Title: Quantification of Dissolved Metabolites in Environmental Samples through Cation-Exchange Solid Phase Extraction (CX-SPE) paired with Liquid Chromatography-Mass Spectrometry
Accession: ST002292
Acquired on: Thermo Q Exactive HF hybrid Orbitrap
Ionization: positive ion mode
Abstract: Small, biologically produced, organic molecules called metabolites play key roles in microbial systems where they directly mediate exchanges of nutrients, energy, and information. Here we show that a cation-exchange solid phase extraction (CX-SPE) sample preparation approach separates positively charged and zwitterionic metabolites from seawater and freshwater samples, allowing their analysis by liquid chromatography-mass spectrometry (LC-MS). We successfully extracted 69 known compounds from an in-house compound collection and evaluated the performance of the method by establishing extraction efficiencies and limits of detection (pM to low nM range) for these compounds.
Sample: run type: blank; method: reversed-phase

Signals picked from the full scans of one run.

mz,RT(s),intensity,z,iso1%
208.079,454,7.3e4,-,-
306.149,454,7.2e4,-,-
199.076,454,7.1e4,-,-
439.122,455,1.4e5,1,29
115.016,455,1.1e5,-,-
109.023,455,3.1e5,-,-
177.128,455,2.0e5,-,-
303.123,455,7.7e4,-,-
253.086,456,1.8e5,1,19
104.532,456,6.8e4,-,-
282.207,456,5.8e4,-,-
172.170,456,8.2e4,-,-
225.094,456,2.2e5,1,13
270.153,456,7.7e4,-,-
195.589,457,5.9e4,-,-
242.081,457,1.4e5,1,18
132.531,457,7.5e4,-,-
232.170,458,1.2e5,-,-
364.191,458,1.1e5,1,28
241.086,458,1.2e5,-,-
229.123,458,6.9e4,-,-
408.223,459,7.7e4,-,-
268.064,459,9.8e4,-,-
271.133,459,9.7e4,-,-
171.138,459,6.8e4,-,-
162.985,460,5.8e4,-,-
233.154,460,6.4e4,-,-
255.157,460,6.2e4,-,-
280.133,461,1.2e5,-,-
211.115,461,3.0e5,-,-
216.159,461,1.4e5,-,-
214.180,461,1.3e5,-,-
197.154,461,6.6e4,-,-
232.528,461,6.5e4,-,-
168.050,462,2.3e5,-,-
228.062,462,1.3e5,-,-
152.143,462,8.9e4,-,-
237.131,462,8.2e4,-,-
227.107,462,7.8e4,-,-
200.067,462,6.2e4,-,-
181.072,462,3.3e5,-,-
180.575,462,3.0e5,-,-
280.023,462,2.3e5,-,-
210.572,462,2.1e5,-,-
159.560,462,1.2e5,-,-
247.133,462,1.1e5,-,-
341.017,462,8.5e4,-,-
212.119,462,6.4e4,-,-
286.614,462,5.8e4,-,-
298.042,462,3.3e5,-,-
200.045,462,2.8e5,-,-
315.095,462,2.2e5,-,-
246.058,462,2.0e5,-,-
404.583,462,2.0e5,-,-
456.148,462,1.8e5,-,-
209.074,462,1.7e5,-,-
295.601,462,1.6e5,-,-
543.126,462,1.6e5,-,-
195.974,462,1.3e5,-,-
318.555,462,1.1e5,-,-
444.199,462,1.0e5,-,-
357.079,462,8.3e4,-,-
323.047,462,8.2e4,-,-
386.999,462,7.9e4,-,-
356.086,462,6.2e4,-,-
209.573,463,4.2e5,2,21
317.091,463,2.9e5,-,-
380.631,463,2.2e5,2,47
180.573,463,1.9e5,-,-
321.050,463,1.8e5,-,-
348.610,463,1.7e5,-,-
296.038,463,1.6e5,-,-
255.116,463,1.5e5,-,-
617.666,463,1.3e5,2,52
491.110,463,1.3e5,-,-
245.117,463,1.2e5,-,-
233.565,463,1.1e5,-,-
216.561,463,1.1e5,-,-
152.041,463,1.1e5,-,-
271.097,463,1.1e5,-,-
245.588,463,1.0e5,-,-
526.145,463,9.3e4,-,-
362.119,463,9.3e4,-,-
324.033,463,9.2e4,-,-
289.144,463,8.5e4,-,-
284.074,463,8.3e4,-,-
281.578,463,8.3e4,-,-
391.065,463,7.6e4,-,-
124.040,463,7.4e4,-,-
374.098,463,5.9e4,-,-
300.092,463,5.8e4,-,-
267.099,463,4.0e5,-,-
286.073,463,3.8e5,-,-
182.027,463,3.4e5,-,-
197.048,463,3.4e5,2,19
724.207,463,3.1e5,1,48
287.071,463,2.8e5,2,24
501.096,463,2.8e5,1,28
102.092,463,2.5e5,-,-
489.147,463,2.2e5,-,-
329.040,463,2.0e5,-,-
453.628,463,2.0e5,-,-
439.121,463,2.0e5,-,-
450.083,463,2.0e5,-,-
255.102,463,1.9e5,-,-
372.101,463,1.8e5,-,-
263.580,463,1.7e5,-,-
428.176,463,1.6e5,-,-
355.613,463,1.4e5,-,-
331.615,463,1.4e5,-,-
367.106,463,1.4e5,-,-
275.594,463,1.3e5,-,-
371.085,463,1.3e5,-,-
233.081,463,1.2e5,-,-
316.053,463,1.2e5,-,-
159.011,463,1.2e5,-,-
214.321,463,1.1e5,-,-
91.055,463,1.0e5,-,-
554.099,463,1.0e5,-,-
343.062,463,9.5e4,-,-
192.057,463,9.1e4,-,-
356.092,463,8.7e4,-,-
356.059,463,8.6e4,-,-
312.943,463,8.4e4,-,-
218.090,463,8.1e4,-,-
409.056,463,7.5e4,-,-
367.600,463,7.5e4,-,-
425.598,463,7.1e4,-,-
160.532,463,7.0e4,-,-
291.159,463,6.5e4,-,-
277.098,463,4.5e5,1,18
362.113,463,4.2e5,2,46
552.151,463,4.0e5,1,29
189.065,463,3.8e5,-,-
466.659,463,3.1e5,2,65
237.091,463,3.1e5,-,-
544.119,463,2.9e5,1,31
341.600,463,2.5e5,-,-
462.154,463,2.2e5,-,-
354.033,463,2.2e5,-,-
119.062,463,1.9e5,-,-
382.043,463,1.6e5,-,-
201.043,463,1.5e5,-,-
354.089,463,1.5e5,-,-
511.626,463,1.2e5,-,-
202.043,463,1.1e5,-,-
449.656,463,1.0e5,2,55
369.621,463,1.0e5,-,-
168.547,463,9.9e4,-,-
200.038,463,9.2e4,-,-
177.552,463,8.1e4,-,-
241.086,463,8.0e4,-,-
556.096,463,6.4e4,-,-
159.025,463,6.0e4,-,-
449.154,464,3.8e5,1,15
353.127,464,3.0e5,2,56
283.074,464,2.7e5,-,-
222.528,464,2.6e5,-,-
254.574,464,2.3e5,2,40
281.078,464,2.2e5,-,-
276.588,464,2.1e5,-,-
213.277,464,2.0e5,-,-
175.535,464,1.9e5,-,-
487.152,464,1.7e5,-,-
147.035,464,1.5e5,-,-
343.090,464,1.3e5,-,-
397.086,464,1.3e5,-,-
217.561,464,1.1e5,-,-
213.858,464,1.1e5,-,-
283.095,464,1.1e5,-,-
384.040,464,1.0e5,-,-
184.540,464,1.0e5,-,-
91.042,464,1.0e5,-,-
293.168,464,9.5e4,-,-
331.037,464,7.3e4,-,-
325.080,464,6.8e4,-,-
283.593,464,6.6e4,-,-
405.085,464,6.5e4,-,-
233.063,464,3.6e5,-,-
369.102,464,2.4e5,-,-
195.050,464,2.4e5,-,-
345.086,464,2.1e5,-,-
197.046,464,2.1e5,-,-
323.091,464,1.8e5,-,-
197.569,464,1.8e5,-,-
288.071,464,1.7e5,-,-
364.118,464,1.7e5,-,-
283.006,464,1.6e5,-,-
159.026,464,1.5e5,-,-
425.097,464,1.4e5,-,-
261.562,464,1.4e5,-,-
314.090,464,1.3e5,-,-
267.601,464,1.2e5,-,-
198.046,464,1.2e5,-,-
330.059,464,1.1e5,-,-
278.085,464,1.0e5,-,-
503.093,464,1.0e5,-,-
341.606,464,9.6e4,-,-
217.082,464,8.7e4,-,-
142.000,464,7.9e4,-,-
181.573,464,7.4e4,-,-
429.168,464,6.6e4,-,-
183.989,464,6.2e4,-,-
259.148,464,4.2e5,-,-
188.561,464,3.7e5,-,-
372.063,464,2.8e5,-,-
237.000,464,2.5e5,-,-
506.110,464,1.6e5,-,-
180.544,464,1.5e5,-,-
447.347,464,1.2e5,-,-
303.076,464,1.2e5,-,-
255.011,464,1.2e5,-,-
195.550,464,1.1e5,-,-
252.046,464,1.1e5,-,-
170.027,464,1.0e5,-,-
168.565,464,8.8e4,-,-
175.075,464,8.5e4,-,-
252.973,464,7.7e4,-,-
169.545,464,7.5e4,-,-
253.118,464,7.0e4,-,-
272.128,464,6.1e4,-,-
283.079,464,6.0e4,-,-
262.050,465,4.2e5,1,16
405.116,465,2.6e5,1,22
200.586,465,1.7e5,-,-
197.565,465,1.2e5,-,-
152.042,465,7.9e4,-,-
219.101,465,2.0e5,-,-
205.122,465,1.1e5,-,-
185.559,465,1.1e5,-,-
282.020,465,9.7e4,-,-
386.999,465,7.5e4,-,-
213.859,465,6.6e4,-,-
254.118,465,9.5e4,-,-
295.227,465,8.0e4,-,-
249.112,465,6.7e4,-,-
203.107,466,2.0e5,-,-
232.528,466,6.6e4,-,-
131.974,466,6.4e4,-,-
227.070,466,1.4e5,-,-
348.275,466,1.4e5,-,-
241.049,466,1.1e5,-,-
221.117,466,7.2e4,-,-
334.180,466,6.8e4,-,-
251.107,466,5.9e4,-,-
315.149,467,1.2e5,-,-
253.041,467,8.7e4,-,-
350.175,467,8.6e4,-,-
277.155,467,9.9e4,-,-
176.014,467,8.0e4,-,-
167.143,467,6.4e4,-,-
208.079,467,1.8e5,-,-
317.139,467,1.3e5,-,-
185.154,467,6.1e4,-,-
132.004,467,6.0e4,-,-
227.983,468,6.0e4,-,-
277.018,468,1.8e5,-,-
258.207,468,1.8e5,-,-
217.122,468,1.7e5,-,-
253.086,468,1.1e5,-,-
235.133,468,1.0e5,-,-
129.052,468,6.1e4,-,-
216.096,468,2.0e5,-,-
194.154,468,7.3e4,-,-
98.995,469,1.1e5,-,-
268.064,469,1.1e5,-,-
278.011,469,1.2e5,-,-
120.024,469,5.9e4,-,-
275.074,469,5.9e4,-,-
261.185,470,7.2e4,-,-
270.152,470,2.2e5,-,-
242.121,470,1.6e5,-,-
194.066,470,1.0e5,-,-
199.169,470,1.3e5,-,-
227.090,470,6.2e4,-,-
241.123,471,6.2e4,-,-
116.002,471,1.9e5,-,-
104.532,471,8.6e4,-,-
181.065,472,7.5e4,-,-
320.165,472,6.1e4,-,-
225.055,472,5.9e4,-,-
447.347,472,1.2e5,-,-
412.122,473,7.7e4,-,-
395.095,473,6.6e4,-,-
265.104,473,5.8e4,-,-
141.051,473,1.2e5,-,-
195.138,473,1.1e5,-,-
179.107,474,1.2e5,-,-
277.141,474,5.7e4,-,-
272.186,474,3.5e5,1,16
98.512,474,3.1e5,-,-
300.217,474,2.4e5,1,17
211.115,474,1.2e5,-,-
208.597,474,1.2e5,-,-
299.128,474,6.0e4,-,-
181.159,474,7.9e4,-,-
260.201,475,8.0e4,-,-
283.097,475,3.3e5,1,16
222.565,475,1.3e5,-,-
300.123,475,9.4e4,-,-
172.170,475,2.4e5,1,12
226.098,475,1.5e5,-,-
262.238,475,8.0e4,-,-
237.091,475,7.7e4,-,-
222.530,475,7.1e4,-,-
350.074,475,6.5e4,-,-
182.009,475,5.8e4,-,-
364.191,476,9.4e4,1,34
173.051,476,6.3e4,-,-
186.185,476,1.5e5,-,-
315.137,476,8.9e4,-,-
201.550,476,6.5e4,-,-
282.113,477,1.5e5,1,18
287.106,477,1.1e5,-,-
99.532,477,7.8e4,-,-
124.041,477,1.4e5,-,-
152.143,477,1.0e5,-,-
167.999,477,9.9e4,-,-
198.185,477,1.6e5,-,-
189.127,477,9.3e4,-,-
289.249,478,2.9e5,1,13
266.173,478,2.6e5,1,11
319.139,478,1.2e5,-,-
331.133,478,1.0e5,-,-
182.599,478,9.4e4,-,-
194.066,478,9.3e4,-,-
364.197,478,9.0e4,-,-
180.175,478,8.6e4,-,-
446.110,478,7.8e4,-,-
261.113,478,9.0e4,-,-
384.181,478,8.4e4,-,-
130.086,478,1.6e5,-,-
176.083,478,1.6e5,-,-
225.544,478,8.0e4,-,-
351.159,479,1.2e5,-,-
167.143,479,8.0e4,-,-
149.133,479,6.6e4,-,-
231.159,479,3.6e5,1,14
213.149,479,1.1e5,-,-
255.138,479,1.8e5,1,18
196.597,479,1.4e5,-,-
232.191,479,7.8e4,-,-
268.154,480,1.3e5,-,-
237.131,480,9.1e4,-,-
306.026,480,9.1e4,-,-
224.100,480,7.9e4,-,-
245.079,480,2.6e5,-,-
192.565,480,1.3e5,-,-
190.050,481,1.6e5,-,-
261.185,481,7.1e4,-,-
179.107,481,1.6e5,-,-
153.033,481,9.3e4,-,-
222.091,481,6.3e4,-,-
439.121,481,1.0e5,-,-
223.075,481,8.8e4,-,-
319.133,482,6.5e4,-,-
111.021,482,3.8e5,-,-
484.179,482,1.1e5,1,28
546.126,482,5.9e4,-,-
467.153,483,2.5e5,1,31
449.142,483,1.2e5,1,27
305.207,483,5.8e4,-,-
421.049,483,1.4e5,1,27
190.541,483,4.2e5,2,17
215.164,483,1.4e5,-,-
267.102,483,1.2e5,-,-
203.060,483,9.6e4,-,-
211.054,483,9.1e4,-,-
177.127,483,6.7e4,-,-
187.546,484,1.4e5,-,-
249.091,484,8.0e4,-,-
219.048,484,1.4e5,-,-
229.122,484,1.3e5,-,-
225.091,484,1.2e5,-,-
239.107,484,1.0e5,-,-
276.196,485,1.6e5,-,-
239.103,485,7.9e4,-,-
178.991,485,7.3e4,-,-
258.185,485,6.1e4,-,-
235.076,485,1.1e5,-,-
253.086,485,7.1e4,-,-
116.053,485,5.9e4,-,-
252.244,486,1.8e5,-,-
478.151,486,7.9e4,1,41
207.560,486,6.3e4,-,-
447.347,486,6.0e4,-,-
219.138,486,1.1e5,-,-
255.138,486,6.7e4,-,-
187.047,486,6.7e4,-,-
331.191,486,9.9e4,-,-
403.082,487,5.9e4,-,-
255.102,487,2.2e5,1,18
281.999,487,1.3e5,-,-
225.543,487,7.2e4,-,-
271.133,488,1.0e5,-,-
111.021,488,3.9e5,-,-
245.118,488,2.6e5,1,19
336.160,488,7.7e4,-,-
275.128,488,6.7e4,-,-
278.175,489,1.2e5,-,-
